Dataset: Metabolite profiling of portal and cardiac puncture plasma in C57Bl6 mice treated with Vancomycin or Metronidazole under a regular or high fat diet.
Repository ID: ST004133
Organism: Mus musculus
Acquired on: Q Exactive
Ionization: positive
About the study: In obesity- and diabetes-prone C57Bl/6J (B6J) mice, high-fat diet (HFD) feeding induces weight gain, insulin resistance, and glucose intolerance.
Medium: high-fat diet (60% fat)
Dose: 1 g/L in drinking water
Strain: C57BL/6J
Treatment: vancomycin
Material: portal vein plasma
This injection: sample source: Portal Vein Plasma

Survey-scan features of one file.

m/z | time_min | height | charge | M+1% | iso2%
161.139 | 9.16 | 1.1e6 | - | - | -
673.405 | 9.17 | 3.8e5 | 1 | 12 | -
278.216 | 9.18 | 3.0e5 | 1 | 12 | -
245.074 | 9.18 | 2.8e5 | - | - | -
296.043 | 9.20 | 1.7e5 | - | - | -
243.181 | 9.21 | 2.5e5 | 2 | 32 | -
229.117 | 9.21 | 2.9e5 | 1 | 10 | -
102.127 | 9.22 | 2.3e6 | - | - | -
241.029 | 9.25 | 5.6e5 | 1 | 7 | 9
174.134 | 9.26 | 3.1e5 | 1 | 12 | -
143.996 | 9.27 | 7.8e5 | - | - | -
162.112 | 9.27 | 1.3e6 | - | - | -
140.606 | 9.27 | 1.3e6 | - | - | -
279.202 | 9.27 | 6.0e5 | 1 | 13 | -
111.039 | 9.27 | 4.4e5 | - | - | -
110.581 | 9.27 | 4.2e5 | - | - | -
140.603 | 9.27 | 2.6e5 | - | - | -
694.917 | 9.28 | 6.8e5 | 1 | 17 | -
84.959 | 9.28 | 5.7e5 | - | - | -
95.060 | 9.28 | 2.8e5 | - | - | -
102.127 | 9.29 | 2.2e6 | - | - | -
162.112 | 9.29 | 1.3e6 | - | - | -
694.416 | 9.29 | 9.3e5 | - | - | -
130.097 | 9.29 | 1.6e5 | - | - | -
167.012 | 9.29 | 2.9e6 | - | - | -
292.196 | 9.29 | 1.5e6 | 1 | 10 | 1
197.100 | 9.29 | 5.0e5 | 1 | 7 | -
469.291 | 9.29 | 3.0e5 | - | - | -
214.084 | 9.29 | 2.0e5 | - | - | -
349.228 | 9.30 | 2.7e5 | - | - | -
176.115 | 9.30 | 4.3e5 | 1 | 7 | -
695.419 | 9.30 | 3.0e5 | - | - | -
287.140 | 9.31 | 5.7e5 | 1 | 17 | 4
468.956 | 9.31 | 3.5e5 | - | - | -
189.134 | 9.33 | 2.1e5 | 1 | 6 | -
125.986 | 9.34 | 2.5e6 | - | - | -
110.071 | 9.34 | 4.5e5 | - | - | -
167.012 | 9.35 | 2.7e6 | - | - | -
125.986 | 9.36 | 2.4e6 | - | - | -
110.071 | 9.37 | 5.2e5 | - | - | -
178.058 | 9.38 | 1.1e6 | - | - | -
148.042 | 9.38 | 1.2e6 | 1 | 6 | 4
115.086 | 9.40 | 4.4e5 | - | - | -
672.905 | 9.40 | 3.2e5 | 1 | 13 | -
102.127 | 9.41 | 2.1e6 | - | - | -
171.185 | 9.42 | 7.1e5 | - | - | -
716.429 | 9.42 | 6.3e5 | 2 | 73 | -
212.102 | 9.42 | 3.5e5 | 1 | 12 | -
116.070 | 9.43 | 2.0e6 | - | - | -
115.086 | 9.43 | 6.2e5 | - | - | -
483.632 | 9.43 | 5.6e5 | 3 | 69 | -
155.078 | 9.43 | 2.6e5 | - | - | -
214.084 | 9.44 | 2.4e5 | - | - | -
84.959 | 9.46 | 4.2e5 | - | - | -
89.107 | 9.46 | 1.4e6 | 1 | 4 | -
125.986 | 9.48 | 2.0e6 | - | - | -
72.080 | 9.48 | 9.4e5 | - | - | -
133.096 | 9.49 | 2.4e6 | - | - | -
169.094 | 9.50 | 1.1e6 | - | - | -
189.134 | 9.50 | 2.9e6 | 1 | 7 | -
84.959 | 9.50 | 3.6e5 | - | - | -
167.012 | 9.51 | 2.1e6 | - | - | -
102.127 | 9.51 | 2.1e6 | - | - | -
125.986 | 9.51 | 2.1e6 | - | - | -
116.070 | 9.51 | 1.8e6 | 1 | 5 | -
178.058 | 9.51 | 7.6e5 | 1 | 7 | -
115.086 | 9.51 | 6.3e5 | 1 | 8 | -
110.071 | 9.51 | 2.7e5 | - | - | -
221.148 | 9.51 | 2.5e5 | - | - | -
149.116 | 9.53 | 4.7e5 | - | - | -
231.064 | 9.53 | 3.6e5 | - | - | -
175.118 | 9.53 | 3.0e6 | - | - | -
132.076 | 9.53 | 4.1e5 | - | - | -
191.076 | 9.54 | 4.9e5 | - | - | -
84.080 | 9.54 | 1.9e6 | 1 | 5 | -
131.089 | 9.54 | 1.8e6 | - | - | -
129.101 | 9.54 | 1.6e6 | 1 | 7 | -
171.148 | 9.54 | 7.7e5 | - | - | -
738.442 | 9.54 | 3.8e5 | 2 | 83 | -
492.631 | 9.54 | 1.7e5 | - | - | -
185.068 | 9.54 | 4.4e5 | 1 | 5 | -
694.917 | 9.54 | 3.0e5 | 2 | 56 | -
204.133 | 9.55 | 7.7e5 | 1 | 11 | -
163.132 | 9.55 | 7.3e5 | - | - | -
167.012 | 9.56 | 1.9e6 | - | - | -
118.086 | 9.56 | 9.5e5 | - | - | -
498.307 | 9.56 | 6.7e5 | 3 | 66 | -
143.154 | 9.56 | 4.3e5 | - | - | -
468.956 | 9.56 | 1.7e5 | - | - | -
248.111 | 9.56 | 1.7e5 | - | - | -
170.091 | 9.57 | 4.2e5 | - | - | -
226.115 | 9.57 | 3.1e5 | - | - | -
498.976 | 9.57 | 2.6e5 | - | - | -
102.127 | 9.57 | 2.0e6 | - | - | -
217.153 | 9.57 | 2.1e5 | - | - | -
102.127 | 9.58 | 2.0e6 | - | - | -
126.102 | 9.58 | 4.3e5 | - | - | -
125.986 | 9.60 | 1.7e6 | - | - | -
188.127 | 9.61 | 8.1e5 | - | - | -
109.075 | 9.62 | 2.6e5 | - | - | -
109.075 | 9.65 | 4.6e5 | 1 | 6 | 2
760.454 | 9.66 | 1.9e5 | 1 | 32 | -
512.983 | 9.68 | 6.2e5 | 3 | 89 | -
167.012 | 9.69 | 1.8e6 | - | - | -
144.101 | 9.69 | 8.0e5 | 1 | 9 | -
102.127 | 9.69 | 2.0e6 | - | - | -
171.148 | 9.69 | 6.1e5 | - | - | -
122.071 | 9.70 | 7.4e5 | 1 | 6 | 4
125.986 | 9.70 | 1.4e6 | - | - | -
132.101 | 9.71 | 2.5e5 | - | - | -
102.127 | 9.73 | 2.1e6 | - | - | -
118.086 | 9.74 | 3.9e5 | - | - | -
143.154 | 9.76 | 3.9e5 | - | - | -
84.959 | 9.76 | 2.8e5 | - | - | -
167.012 | 9.77 | 1.5e6 | - | - | -
118.086 | 9.77 | 3.9e5 | - | - | -
161.128 | 9.77 | 6.6e5 | - | - | -
174.159 | 9.79 | 2.5e5 | - | - | -
118.086 | 9.80 | 3.7e5 | - | - | -
527.658 | 9.81 | 4.8e5 | 3 | 76 | -
118.086 | 9.81 | 3.7e5 | - | - | -
435.110 | 9.81 | 3.1e5 | 1 | 21 | -
413.128 | 9.82 | 3.9e5 | 1 | 21 | 9
207.068 | 9.82 | 1.7e5 | - | - | -
148.042 | 9.83 | 3.8e5 | 1 | 6 | 6
102.127 | 9.84 | 1.9e6 | - | - | -
118.086 | 9.85 | 3.6e5 | - | - | -
125.986 | 9.85 | 1.4e6 | - | - | -
171.185 | 9.85 | 6.3e5 | - | - | -
102.127 | 9.85 | 2.0e6 | - | - | -
171.148 | 9.86 | 7.7e5 | - | - | -
296.043 | 9.86 | 1.8e5 | - | - | -
132.101 | 9.87 | 2.4e5 | - | - | -
167.012 | 9.88 | 1.5e6 | - | - | -
139.122 | 9.88 | 2.9e5 | - | - | -
170.092 | 9.90 | 4.4e5 | - | - | -
276.153 | 9.90 | 1.8e5 | 1 | 16 | -
167.012 | 9.91 | 1.3e6 | - | - | -
125.986 | 9.91 | 1.2e6 | - | - | -
125.986 | 9.93 | 1.2e6 | - | - | -
227.112 | 9.93 | 5.0e5 | 1 | 9 | -
118.064 | 9.93 | 1.9e5 | - | - | -
542.668 | 9.93 | 3.0e5 | - | - | -
167.012 | 9.95 | 1.3e6 | - | - | -
241.153 | 9.95 | 7.3e5 | 1 | 12 | -
542.333 | 9.95 | 3.3e5 | 1 | 17 | -
118.086 | 9.97 | 3.1e5 | - | - | -
125.986 | 9.98 | 1.2e6 | - | - | -
143.153 | 9.98 | 3.9e5 | - | - | -
167.012 | 10.02 | 1.2e6 | - | - | -
125.986 | 10.02 | 1.2e6 | - | - | -
527.992 | 10.02 | 2.3e5 | 3 | 52 | -
557.342 | 10.02 | 2.0e5 | - | - | -
124.086 | 10.03 | 1.8e5 | - | - | -
527.658 | 10.06 | 3.0e5 | - | - | -
118.086 | 10.06 | 2.6e5 | - | - | -
84.959 | 10.06 | 2.2e5 | - | - | -
557.007 | 10.06 | 2.4e5 | - | - | -
124.086 | 10.06 | 1.9e5 | - | - | -
192.073 | 10.06 | 2.6e5 | - | - | -
167.012 | 10.10 | 1.2e6 | - | - | -
139.122 | 10.10 | 2.7e5 | - | - | -
167.012 | 10.11 | 1.2e6 | - | - | -
125.986 | 10.11 | 1.2e6 | - | - | -
161.128 | 10.11 | 3.6e5 | - | - | -
143.154 | 10.12 | 3.9e5 | - | - | -
102.127 | 10.14 | 1.9e6 | - | - | -
125.986 | 10.18 | 1.1e6 | - | - | -
167.012 | 10.18 | 1.1e6 | - | - | -
357.210 | 10.18 | 2.2e5 | 1 | 18 | -
542.668 | 10.18 | 1.7e5 | - | - | -
170.091 | 10.19 | 1.6e6 | - | - | -
102.127 | 10.20 | 1.9e6 | - | - | -
125.986 | 10.20 | 1.1e6 | - | - | -
118.086 | 10.20 | 2.6e5 | - | - | -
125.986 | 10.22 | 1.1e6 | - | - | -
167.012 | 10.22 | 1.1e6 | - | - | -
139.122 | 10.23 | 2.6e5 | - | - | -
167.012 | 10.24 | 1.1e6 | - | - | -
102.127 | 10.26 | 1.8e6 | - | - | -
177.122 | 10.26 | 1.9e5 | 1 | 10 | -
139.122 | 10.29 | 2.5e5 | - | - | -
167.012 | 10.29 | 1.1e6 | - | - | -
102.127 | 10.30 | 1.8e6 | - | - | -
125.986 | 10.33 | 1.0e6 | - | - | -
188.115 | 10.33 | 1.7e5 | - | - | -
102.127 | 10.34 | 1.8e6 | - | - | -
125.986 | 10.35 | 1.1e6 | - | - | -
171.148 | 10.35 | 6.4e5 | - | - | -
167.012 | 10.36 | 1.1e6 | - | - | -
175.143 | 10.38 | 2.9e6 | 1 | 8 | -
75.099 | 10.38 | 4.6e5 | - | - | -
102.127 | 10.39 | 1.8e6 | - | - | -
167.012 | 10.39 | 1.1e6 | - | - | -
113.107 | 10.39 | 4.4e5 | 1 | 7 | -
75.099 | 10.41 | 4.8e5 | - | - | -
167.012 | 10.43 | 9.9e5 | - | - | -
198.123 | 10.43 | 1.7e5 | - | - | -
75.100 | 10.44 | 4.7e5 | - | - | -
125.986 | 10.46 | 9.9e5 | - | - | -
